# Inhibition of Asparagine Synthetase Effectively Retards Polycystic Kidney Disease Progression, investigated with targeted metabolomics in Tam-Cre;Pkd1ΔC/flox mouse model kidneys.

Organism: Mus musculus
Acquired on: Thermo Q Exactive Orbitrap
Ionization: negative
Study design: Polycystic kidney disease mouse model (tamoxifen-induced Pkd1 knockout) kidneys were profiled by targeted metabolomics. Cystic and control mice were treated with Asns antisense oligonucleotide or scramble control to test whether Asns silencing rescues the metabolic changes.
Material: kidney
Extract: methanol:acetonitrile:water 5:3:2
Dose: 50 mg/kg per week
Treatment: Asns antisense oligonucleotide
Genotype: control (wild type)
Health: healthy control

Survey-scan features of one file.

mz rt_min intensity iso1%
194.989 0.68 2.5e6 -
222.026 0.68 2.4e6 -
116.072 0.68 2.4e6 -
198.075 0.68 2.3e6 -
212.090 0.68 2.1e6 -
173.009 0.68 2.0e6 -
187.007 0.68 1.6e6 -
144.067 0.68 1.6e6 -
267.074 0.68 1.6e6 -
215.002 0.68 1.5e6 -
99.009 0.68 1.4e6 -
187.098 0.68 1.4e6 -
326.111 0.68 1.3e6 -
260.054 0.68 1.3e6 -
129.056 0.68 1.2e6 -
111.020 0.68 1.2e6 -
129.019 0.68 1.0e6 -
115.040 0.68 9.8e5 -
128.035 0.68 9.1e5 -
135.031 0.68 8.9e5 -
195.033 0.68 8.8e5 -
205.036 0.68 8.6e5 -
163.061 0.68 8.5e5 -
202.072 0.68 8.1e5 -
220.065 0.68 8.0e5 -
141.017 0.69 5.2e7 -
164.072 0.69 9.7e5 -
223.020 0.69 7.5e6 -
358.995 0.69 2.4e6 10
633.035 0.69 2.0e6 21
440.998 0.69 1.6e6 17
701.023 0.69 1.4e6 17
605.004 0.69 1.0e6 -
373.010 0.70 7.7e6 9
455.014 0.70 4.8e6 12
551.032 0.70 4.0e6 14
537.017 0.70 3.6e6 13
619.020 0.70 2.0e6 20
523.001 0.70 1.4e6 -
715.038 0.70 1.4e6 15
141.017 0.70 5.2e7 -
305.023 0.70 1.5e7 8
387.026 0.70 1.1e7 10
291.007 0.70 8.7e6 7
469.029 0.70 6.5e6 14
209.004 0.70 3.3e6 8
649.009 0.70 2.2e6 19
276.992 0.70 2.2e6 -
731.013 0.70 1.2e6 21
620.978 0.70 1.1e6 16
127.001 0.70 2.0e7 3
567.006 0.70 3.6e6 15
552.991 0.70 2.8e6 16
634.994 0.70 2.1e6 16
142.975 0.70 1.3e6 -
538.975 0.70 1.2e6 19
716.997 0.70 1.2e6 25
456.972 0.70 1.1e6 -
124.007 0.71 2.3e6 -
664.983 0.71 1.4e6 19
732.971 0.71 8.5e5 18
403.000 0.72 6.4e6 12
485.003 0.72 4.4e6 12
470.988 0.72 3.2e6 -
306.981 0.72 2.6e6 7
582.980 0.72 1.9e6 14
500.977 0.72 1.7e6 18
650.968 0.72 1.2e6 18
320.997 0.72 4.7e6 9
388.984 0.72 3.6e6 -
568.965 0.72 1.5e6 13
486.962 0.72 1.3e6 -
374.969 0.72 1.1e6 -
145.963 0.73 2.2e6 -
142.975 0.74 1.5e6 -
157.037 0.74 8.8e5 -
418.974 0.75 1.8e6 -
345.016 0.75 8.1e5 -
112.986 0.76 2.7e6 -
141.017 0.76 5.2e7 5
127.001 0.77 1.8e7 -
223.020 0.77 6.9e6 -
99.006 0.77 1.2e6 -
181.009 0.77 8.9e5 -
263.012 0.77 8.6e5 -
156.991 0.78 6.1e6 4
404.958 0.78 1.2e6 -
238.994 0.78 1.1e6 -
336.971 0.78 9.6e5 12
142.975 0.78 2.2e6 -
127.001 0.79 6.8e6 -
99.006 0.80 1.1e6 -
116.929 0.82 9.2e5 -
130.087 0.88 1.4e6 7
116.929 0.89 1.1e6 -
83.025 0.92 8.7e5 -
116.929 0.93 1.2e6 -
116.929 0.94 1.2e6 -
83.025 0.98 9.6e5 -
83.025 1.02 9.6e5 -
83.025 1.05 1.1e6 -
145.963 1.06 1.8e6 -
116.929 1.07 1.3e6 -
83.025 1.07 1.1e6 -
145.963 1.13 1.9e6 -
116.929 1.15 1.2e6 -
178.051 1.15 8.0e5 9
116.929 1.16 1.2e6 -
83.025 1.16 1.0e6 -
116.929 1.18 1.3e6 -
83.025 1.21 1.0e6 -
83.025 1.26 8.5e5 -
116.929 1.29 1.3e6 -
145.963 1.30 1.9e6 -
83.025 1.32 1.1e6 -
116.929 1.34 1.3e6 -
83.025 1.38 9.3e5 -
83.025 1.43 8.8e5 -
145.963 1.44 1.8e6 -
83.025 1.44 8.8e5 -
116.929 1.47 1.3e6 -
83.025 1.47 8.1e5 -
145.963 1.48 1.8e6 -
83.025 1.51 8.5e5 -
116.929 1.53 1.2e6 -
145.963 1.58 1.9e6 -
83.025 1.59 8.6e5 -
116.929 1.60 1.3e6 -
116.929 1.61 1.2e6 -
116.929 1.65 1.2e6 -
83.025 1.67 8.1e5 -
83.025 1.71 8.6e5 -
83.025 1.74 1.0e6 -
404.193 1.75 1.5e6 19
199.997 1.75 1.2e6 -
231.078 1.75 8.0e5 13
172.098 1.76 5.7e6 9
203.083 1.76 3.4e6 11
212.002 1.76 2.0e7 9
215.002 1.76 1.7e6 -
297.098 1.77 5.9e6 15
204.067 1.77 5.3e6 13
178.067 1.78 7.0e6 16
216.124 1.78 3.3e6 11
417.119 1.78 1.7e6 24
186.114 1.78 8.2e5 11
185.075 1.79 1.4e7 16
333.008 1.79 7.2e6 16
187.007 1.79 3.8e6 8
357.141 1.79 1.6e6 13
186.073 1.79 1.2e6 14
433.114 1.79 8.6e5 21
293.064 1.79 8.3e5 -
192.083 1.79 1.3e7 17
371.157 1.79 3.6e6 14
363.018 1.79 1.4e6 -
193.080 1.79 1.1e6 14
335.023 1.79 9.5e5 -
171.103 1.79 8.9e5 12
321.044 1.79 1.3e7 16
199.090 1.79 6.3e6 18
385.172 1.79 2.4e6 15
342.088 1.79 1.4e6 -
221.082 1.79 1.1e6 15
399.188 1.79 1.0e6 18
356.103 1.79 9.6e5 -
201.023 1.80 3.0e7 9
349.002 1.80 3.5e6 16
337.039 1.80 1.1e6 15
415.197 1.80 9.8e5 19
377.070 1.80 9.6e5 19
353.034 1.80 9.0e5 -
241.072 1.81 1.7e6 25
248.080 1.81 8.6e6 28
497.167 1.81 1.0e6 27
249.078 1.81 8.0e5 24
171.103 1.82 8.8e5 -
255.088 1.82 1.0e6 27
569.333 1.83 3.5e6 36
502.838 1.83 1.6e6 12
488.822 1.83 1.5e6 12
525.665 1.84 1.2e6 45
513.665 1.84 9.1e5 52
228.161 1.84 1.1e6 14
116.929 1.84 5.1e6 -
299.044 1.84 1.7e6 6
249.153 1.84 1.0e6 11
449.150 1.85 1.5e6 24
501.665 1.85 8.5e5 44
141.017 1.85 8.0e5 -
116.929 1.85 5.0e6 -
297.134 1.85 5.0e6 18
343.140 1.85 3.7e6 18
357.155 1.85 3.0e6 17
514.673 1.85 8.1e5 38
239.078 1.86 2.0e7 -
285.083 1.86 9.6e6 7
240.077 1.86 2.1e6 12
275.054 1.86 2.1e6 7
339.003 1.86 1.2e6 -
315.181 1.86 1.0e6 14
447.134 1.86 8.8e5 21
293.179 1.86 8.3e5 -
286.083 1.86 8.0e5 23
141.017 1.87 8.7e5 -
299.099 1.87 7.6e6 -
241.074 1.87 1.4e6 8
240.081 1.87 1.4e6 -
116.929 1.88 5.1e6 -
275.169 1.89 2.5e6 16
285.117 1.89 8.9e5 -
243.160 1.90 8.8e5 16
242.176 1.90 1.4e7 14
564.331 1.90 1.7e6 30
517.269 1.91 3.2e6 26
578.346 1.91 2.5e6 33
345.172 1.91 8.7e5 16
277.184 1.92 1.8e8 15
555.376 1.92 5.3e6 34
377.110 1.92 4.7e6 13
289.184 1.92 2.5e6 17
79.957 1.92 1.2e6 -
297.153 1.93 1.6e7 15
619.289 1.93 2.3e6 26
543.340 1.93 1.8e6 25
531.303 1.93 9.6e5 -
266.148 1.93 8.5e5 -
265.148 1.93 1.3e8 13
365.073 1.93 1.5e6 -
145.963 1.93 2.6e6 -
569.392 1.93 1.6e6 33
557.355 1.93 1.1e6 -
291.200 1.94 1.4e8 16
221.121 1.94 1.5e7 11
420.243 1.94 4.2e6 22
207.106 1.94 3.3e6 8
391.125 1.94 3.2e6 18
583.407 1.94 3.0e6 33
303.200 1.94 1.1e6 18
582.378 1.94 1.0e6 20
253.145 1.94 9.6e5 18
555.273 1.95 1.1e6 33
311.169 1.95 3.7e7 18
151.040 1.95 1.0e6 12
279.164 1.95 8.6e5 -
309.174 1.96 5.8e6 15
305.216 1.97 6.4e7 17
221.121 1.97 1.1e7 -
446.258 1.97 5.1e6 24
405.141 1.97 1.3e6 20
353.200 1.97 4.6e6 16
222.121 1.97 8.8e5 14
601.323 1.97 8.4e5 35
325.184 1.97 3.4e7 20
145.963 1.97 2.3e6 -
293.179 1.98 3.1e7 15
421.227 1.98 7.6e6 20
397.227 1.98 2.1e6 18
374.201 1.98 8.9e5 18
441.253 1.98 1.0e6 26
319.231 1.99 2.0e7 18
841.579 1.99 9.9e5 -
215.165 1.99 8.8e5 15
339.200 2.00 1.9e7 21
599.320 2.00 3.7e6 32
461.249 2.00 2.5e6 51
213.150 2.00 1.2e6 14
554.346 2.00 3.3e6 29
816.576 2.00 2.0e6 49
448.274 2.00 1.8e6 22
540.331 2.00 1.7e6 29
802.560 2.00 1.3e6 54
826.560 2.00 1.3e6 48
844.607 2.00 1.0e6 47
337.206 2.01 2.3e6 16
524.299 2.01 1.2e6 28
473.283 2.02 1.6e6 33
381.232 2.02 1.3e6 23
462.257 2.02 1.2e6 44
391.225 2.02 1.0e6 19
293.176 2.02 1.5e6 21
321.211 2.02 1.1e6 14
343.213 2.02 9.6e5 17
402.232 2.03 6.1e6 22
425.258 2.03 8.6e5 22
309.171 2.03 1.1e6 19
116.929 2.04 4.3e6 -
428.248 2.04 4.1e6 24
134.895 2.05 2.0e6 -
197.061 2.05 8.6e5 16
401.302 2.06 8.5e5 22
840.576 2.06 1.9e6 -
864.576 2.06 1.0e6 -
430.263 2.07 1.3e6 26
179.071 2.07 1.5e6 11
143.108 2.08 2.4e6 7
419.257 2.08 9.0e5 17
293.176 2.08 8.5e5 20
554.346 2.09 1.8e7 29
540.331 2.09 8.4e6 26
239.060 2.09 1.0e7 6
223.028 2.09 3.3e6 6
445.187 2.09 2.8e6 26
240.059 2.09 1.6e6 -
431.171 2.09 1.4e6 22
366.222 2.09 1.1e6 -
582.378 2.11 8.6e6 29
568.362 2.11 3.5e6 30
191.108 2.11 1.4e6 13
366.221 2.11 1.3e6 -
465.304 2.11 3.8e6 29
134.895 2.11 1.9e6 -
239.129 2.12 1.1e6 16
445.200 2.15 2.8e6 23
431.184 2.15 2.2e6 20
473.218 2.15 6.2e6 27
459.202 2.15 2.7e6 24
776.499 2.15 1.4e6 33
116.929 2.16 6.5e6 -
157.123 2.16 2.0e7 11
487.419 2.16 3.6e6 32
463.328 2.16 1.4e6 21
211.134 2.17 1.4e6 15
255.197 2.17 1.3e6 15
815.487 2.17 1.1e6 50
865.502 2.18 2.7e7 54
116.929 2.18 7.6e6 -
365.164 2.18 3.1e6 12
134.895 2.18 2.6e6 -
411.170 2.18 1.8e6 -
277.181 2.18 1.4e6 18
96.168 2.18 1.4e6 -
425.185 2.18 2.3e6 -
235.134 2.18 2.0e6 15
367.215 2.18 1.1e6 20
117.929 2.18 9.5e5 -
305.197 2.19 1.1e7 -
778.514 2.19 1.7e6 37
841.502 2.20 6.5e6 52
519.391 2.20 3.3e6 32
195.139 2.20 1.1e6 -
306.197 2.20 8.5e5 23
375.294 2.20 3.7e7 20
365.218 2.20 1.8e7 14
351.203 2.20 1.4e7 14
306.201 2.20 1.4e6 -
449.294 2.20 1.1e6 24
428.874 2.20 8.5e5 -
480.310 2.20 8.3e5 -
171.139 2.22 1.5e6 -
116.929 2.22 3.1e7 -
257.176 2.22 3.3e6 14
817.502 2.23 3.5e7 48
867.518 2.23 2.1e7 54
346.260 2.23 1.0e7 18
332.244 2.23 4.5e6 18
313.079 2.23 3.1e6 -
90.834 2.23 1.8e6 -
767.487 2.23 1.7e6 42
377.290 2.23 1.2e6 -
96.391 2.23 1.0e6 -
90.946 2.23 8.0e5 -
145.963 2.23 2.3e6 -
793.502 2.24 1.8e7 48
88.167 2.24 8.7e5 -
843.518 2.24 1.1e7 50
171.139 2.25 1.6e7 9
501.435 2.25 4.6e6 30
810.529 2.25 2.0e6 56
477.344 2.25 2.0e6 30
116.929 2.25 6.8e7 0
869.534 2.25 7.3e6 -
524.278 2.26 2.0e6 29
743.487 2.26 1.5e6 53
271.228 2.27 1.4e6 19
870.537 2.27 3.8e6 -
85.501 2.28 9.0e5 -
116.929 2.29 9.7e7 0
769.502 2.29 2.6e7 45
117.929 2.29 1.1e7 -
114.934 2.29 4.7e6 -
845.534 2.29 3.9e6 52
134.895 2.29 2.7e6 -
269.212 2.29 9.2e5 20
819.518 2.30 3.6e7 51
91.058 2.30 1.9e6 -
221.155 2.30 1.0e6 -
91.170 2.30 8.7e5 -
886.608 2.30 3.0e6 60
860.593 2.30 1.9e6 45
881.518 2.32 7.3e6 53
116.929 2.33 9.6e7 -
114.934 2.33 5.1e6 -
453.271 2.33 1.7e6 -
429.213 2.33 8.8e5 21
134.895 2.33 3.0e6 -
185.155 2.33 2.0e6 10
871.550 2.33 1.6e6 46
235.170 2.33 1.6e6 -
233.155 2.33 1.6e6 19
